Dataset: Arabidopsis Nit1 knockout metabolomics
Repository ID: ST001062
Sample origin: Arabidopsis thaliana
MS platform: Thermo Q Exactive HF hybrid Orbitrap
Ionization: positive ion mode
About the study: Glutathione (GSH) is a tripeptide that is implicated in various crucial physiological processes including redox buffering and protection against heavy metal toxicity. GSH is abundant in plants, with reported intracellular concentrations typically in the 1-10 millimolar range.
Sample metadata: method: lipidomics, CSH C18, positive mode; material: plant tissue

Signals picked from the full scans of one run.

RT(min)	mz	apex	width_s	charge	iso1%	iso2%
7.95	192.139	3.3e5	3	-	-	-
7.96	948.748	3.5e5	3	-	-	-
7.97	132.138	5.2e5	45	-	-	-
7.98	226.952	7.5e5	8	-	-	-
7.98	216.923	5.0e5	8	-	-	-
7.99	413.267	2.5e6	8	1	29	-
7.99	842.665	5.7e5	4	1	58	-
7.99	317.115	5.5e5	8	-	-	-
7.99	1037.793	3.9e5	9	-	-	-
7.99	214.070	3.5e5	2	-	-	-
8.01	214.102	1.2e6	7	-	-	-
8.02	922.733	3.3e6	4	1	56	19
8.02	900.751	2.5e6	4	1	59	18
8.02	878.521	6.5e5	4	2	153	-
8.02	623.683	5.1e5	4	1	47	-
8.02	558.559	4.9e5	2	1	36	-
8.02	719.581	4.5e5	3	-	-	-
8.02	609.526	3.4e5	3	-	-	-
8.03	722.646	8.2e5	3	1	47	9
8.03	409.384	6.2e5	4	1	32	-
8.03	214.106	5.4e5	10	-	-	-
8.03	738.699	3.4e5	4	1	55	-
8.03	279.146	3.3e5	6	-	-	-
8.04	862.693	2.1e6	3	1	60	20
8.04	867.649	9.9e5	3	1	50	27
8.04	784.662	9.3e5	4	1	64	24
8.04	789.616	3.5e5	3	1	60	-
8.05	663.455	3.2e5	5	-	-	-
8.05	279.141	4.1e5	6	-	-	-
8.07	645.613	1.4e6	4	-	-	-
8.07	883.538	9.2e5	3	2	84	-
8.07	610.576	8.0e5	4	-	-	-
8.07	197.081	4.8e5	6	-	-	-
8.07	129.102	4.7e5	48	-	-	-
8.07	821.633	4.6e5	6	-	-	-
8.08	625.577	3.5e6	4	1	47	10
8.08	151.889	5.1e5	4	-	-	-
8.08	712.682	3.7e5	4	1	32	-
8.08	151.893	3.4e5	3	-	-	-
8.09	818.688	3.1e6	4	1	61	20
8.09	819.627	2.5e6	7	1	65	-
8.09	670.636	2.5e6	5	1	46	-
8.09	663.534	2.0e6	6	1	40	14
8.09	383.368	1.3e6	4	1	32	-
8.09	160.648	7.6e5	4	-	-	-
8.09	669.615	6.5e5	4	-	-	-
8.09	883.037	6.4e5	5	-	-	-
8.09	160.652	4.9e5	4	-	-	-
8.09	161.887	3.6e5	6	-	-	-
8.09	160.899	3.6e5	3	-	-	-
8.10	715.547	1.1e6	7	1	38	8
8.10	823.644	1.1e6	7	-	-	-
8.11	705.519	1.1e6	7	1	34	24
8.11	144.175	5.9e5	41	-	-	-
8.12	824.647	6.8e5	7	-	-	-
8.13	749.624	7.7e5	4	1	55	-
8.13	849.659	6.5e5	3	1	44	-
8.13	844.704	4.6e5	6	1	48	-
8.13	925.711	3.6e5	5	-	-	-
8.14	325.221	4.9e5	8	-	-	-
8.14	830.662	3.6e5	4	1	61	-
8.15	708.630	4.9e5	4	1	48	-
8.16	226.952	6.8e5	7	-	-	-
8.16	216.923	5.5e5	7	-	-	-
8.17	130.161	3.7e5	14	-	-	-
8.18	413.267	3.1e6	5	1	26	4
8.18	547.510	8.0e5	5	1	49	-
8.18	279.177	3.9e5	24	-	-	-
8.18	579.294	3.5e5	3	-	-	-
8.19	716.652	2.2e6	4	-	-	-
8.19	317.115	5.6e5	7	1	14	-
8.19	703.601	4.8e5	2	-	-	-
8.19	214.102	1.5e6	19	-	-	-
8.20	214.080	1.5e6	24	-	-	-
8.21	717.656	9.7e5	4	1	33	-
8.22	966.265	1.7e6	4	1	87	85
8.23	784.550	4.8e5	3	1	46	-
8.23	323.197	4.8e5	13	-	-	-
8.23	409.384	4.3e5	3	1	19	-
8.23	644.598	4.0e5	3	1	37	-
8.23	156.113	1.2e6	230	-	-	-
8.24	846.294	1.6e6	4	1	74	63
8.24	595.471	6.6e5	3	1	39	-
8.24	720.652	4.7e5	2	1	51	-
8.25	597.489	2.9e6	4	1	47	-
8.25	599.504	5.4e5	4	-	-	-
8.25	214.034	3.7e5	7	-	-	-
8.26	131.163	2.0e6	2	-	-	-
8.27	141.001	4.1e6	11	1	8	-
8.27	214.106	5.4e5	13	-	-	-
8.27	694.636	4.5e5	3	1	43	-
8.27	765.010	4.1e5	3	2	99	-
8.27	214.109	3.6e5	4	-	-	-
8.27	401.290	1.6e6	4	1	19	-
8.27	615.536	8.4e5	4	1	40	-
8.27	858.683	7.4e5	3	-	-	-
8.27	883.037	4.4e5	4	2	143	-
8.27	853.633	3.6e5	4	-	-	-
8.27	924.744	3.3e5	2	1	49	-
8.28	214.148	3.5e5	10	-	-	-
8.29	279.141	4.4e5	16	-	-	-
8.29	194.122	3.8e5	10	-	-	-
8.29	338.342	3.7e5	14	-	-	-
8.30	214.074	5.8e5	14	-	-	-
8.30	698.646	1.7e6	3	1	49	18
8.30	663.609	1.4e6	3	1	52	-
8.30	878.662	5.9e5	5	1	67	-
8.30	231.211	5.4e5	5	-	-	-
8.30	399.390	4.8e5	4	-	-	-
8.31	553.441	3.5e6	4	1	35	9
8.31	425.378	2.1e6	4	1	28	-
8.31	407.368	1.4e6	3	1	33	-
8.31	268.219	1.4e6	4	2	52	-
8.31	177.164	1.1e6	5	-	-	-
8.31	203.180	8.9e5	5	-	-	-
8.31	134.359	8.9e5	4	-	-	-
8.31	768.723	6.9e5	4	1	46	-
8.31	413.321	6.6e5	5	1	36	-
8.31	595.490	6.3e5	4	1	52	-
8.31	325.290	6.1e5	5	1	32	-
8.31	134.362	5.7e5	4	-	-	-
8.31	134.107	5.5e5	5	-	-	-
8.31	724.662	5.1e5	4	1	56	-
8.31	134.110	3.9e5	4	-	-	-
8.31	812.581	3.5e5	3	-	-	-
8.31	335.274	3.4e5	3	-	-	-
8.32	391.336	1.1e6	5	1	34	-
8.32	444.376	5.7e5	4	-	-	-
8.32	445.383	5.2e5	3	1	21	-
8.32	393.291	4.6e5	12	-	-	-
8.32	778.018	3.4e5	4	-	-	-
8.33	457.384	4.7e5	4	-	-	-
8.34	698.662	3.8e6	3	1	53	11
8.34	749.624	2.1e6	3	1	55	19
8.34	179.164	9.9e5	3	-	-	-
8.34	766.651	9.6e5	5	1	56	-
8.34	737.601	9.0e5	3	1	46	-
8.34	179.170	6.9e5	3	-	-	-
8.34	217.195	6.7e5	2	-	-	-
8.34	477.446	6.2e5	3	1	38	-
8.34	179.415	5.3e5	3	-	-	-
8.34	191.180	4.5e5	4	-	-	-
8.34	189.164	4.4e5	3	-	-	-
8.34	381.352	4.4e5	3	-	-	-
8.34	663.454	4.0e5	4	-	-	-
8.34	532.440	3.8e5	23	-	-	-
8.34	179.420	3.7e5	3	-	-	-
8.34	778.519	3.6e5	3	-	-	-
8.34	492.406	3.6e5	11	1	26	-
8.34	285.258	3.4e5	3	-	-	-
8.35	858.721	3.8e6	3	1	63	24
8.35	863.675	1.7e6	4	1	67	22
8.35	676.604	1.7e6	4	1	63	14
8.35	850.619	1.0e6	3	1	55	20
8.35	771.606	6.6e5	2	1	38	-
8.35	341.321	5.7e5	3	-	-	-
8.35	395.368	4.3e5	2	-	-	-
8.35	743.683	4.1e5	3	-	-	-
8.35	327.305	4.0e5	3	-	-	-
8.35	586.557	3.9e5	3	-	-	-
8.37	868.538	3.6e5	3	2	84	-
8.37	758.503	3.5e5	2	-	-	-
8.38	889.691	4.7e5	3	-	-	-
8.38	867.535	3.8e5	3	-	-	-
8.38	279.178	3.5e5	3	-	-	-
8.40	698.588	1.2e6	4	1	54	-
8.40	1007.290	2.3e6	4	-	-	-
8.40	225.043	4.0e5	3	-	-	-
8.41	245.065	3.2e6	3	-	-	-
8.41	245.315	2.9e6	3	-	-	-
8.41	245.324	1.9e6	3	-	-	-
8.41	245.573	1.8e6	3	2	26	-
8.41	245.815	1.6e6	3	2	25	-
8.41	965.254	1.4e6	3	1	93	87
8.41	1051.359	1.2e6	3	1	100	70
8.41	745.572	4.5e5	2	-	-	-
8.42	981.372	2.5e6	3	-	-	-
8.42	1050.358	1.1e6	3	-	-	-
8.42	1037.343	5.4e5	3	-	-	-
8.42	245.565	2.9e6	3	2	30	-
8.42	1008.291	2.5e6	4	1	94	54
8.42	1031.291	2.4e6	4	1	102	101
8.42	245.074	2.1e6	3	-	-	-
8.42	409.383	1.5e6	4	1	36	-
8.42	245.823	1.1e6	3	2	16	-
8.42	380.280	6.1e5	71	-	-	-
8.44	714.656	6.8e5	4	-	-	-
8.44	135.084	4.1e5	15	-	-	-
8.45	163.133	1.8e6	31	-	-	-
8.45	214.070	3.2e5	4	-	-	-
8.45	756.995	4.2e5	3	2	100	-
8.46	864.707	2.8e6	3	1	50	22
8.46	869.664	1.8e6	3	1	63	22
8.47	658.615	4.6e5	3	-	-	-
8.47	325.221	4.6e5	52	-	-	-
8.47	367.227	3.4e5	4	-	-	-
8.47	606.489	3.3e5	2	-	-	-
8.48	886.615	3.9e6	4	1	61	20
8.48	696.688	5.6e5	5	1	59	-
8.48	718.670	4.2e5	5	1	56	-
